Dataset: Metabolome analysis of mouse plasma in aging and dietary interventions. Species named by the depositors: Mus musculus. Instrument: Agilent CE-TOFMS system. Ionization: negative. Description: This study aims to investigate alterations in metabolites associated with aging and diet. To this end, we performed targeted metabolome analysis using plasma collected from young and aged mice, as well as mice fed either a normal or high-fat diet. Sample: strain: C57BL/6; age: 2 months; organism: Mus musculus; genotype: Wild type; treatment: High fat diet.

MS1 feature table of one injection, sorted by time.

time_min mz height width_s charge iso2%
10.89 60.320 5.1e3 4 - -
10.89 58.785 4.3e3 6 - -
10.89 118.679 1.8e3 5 - -
10.90 92.190 4.7e3 7 - -
10.90 94.015 4.6e3 4 - -
10.90 120.920 2.6e3 7 - -
10.90 61.513 1.7e3 5 - -
10.90 121.567 1.7e3 6 - -
10.91 92.147 1.1e4 5 - -
10.91 92.291 3.5e3 8 - -
10.91 92.408 2.5e3 4 - -
10.91 118.439 1.8e3 6 - -
10.91 155.004 1.4e3 59 - -
10.92 120.498 3.9e3 6 - -
10.92 124.036 2.3e3 14 - -
10.92 121.342 1.9e3 3 - -
10.92 118.806 1.6e3 5 - -
10.92 61.797 1.5e3 7 - -
10.93 118.571 1.9e3 5 - -
10.93 118.837 1.6e3 5 - -
10.97 124.040 2.4e3 3 - -
10.98 61.181 2.3e3 5 - -
10.98 61.445 1.9e3 9 - -
10.98 118.628 1.8e3 4 - -
10.99 61.163 2.6e3 7 - -
10.99 61.135 2.5e3 9 - -
11.00 119.969 6.5e3 4 - -
11.01 60.872 2.7e3 7 - -
11.01 91.036 2.0e3 12 - -
11.02 94.015 4.2e3 4 - -
11.02 121.643 1.6e3 5 - -
11.03 123.989 2.0e3 14 - -
11.03 118.129 2.0e3 5 - -
11.03 118.552 1.9e3 5 - -
11.03 106.021 1.8e3 40 - -
11.04 59.842 9.2e3 4 - -
11.04 60.681 3.4e3 5 - -
11.04 118.388 2.0e3 8 - -
11.06 60.356 4.8e3 5 - -
11.06 124.035 2.2e3 6 - -
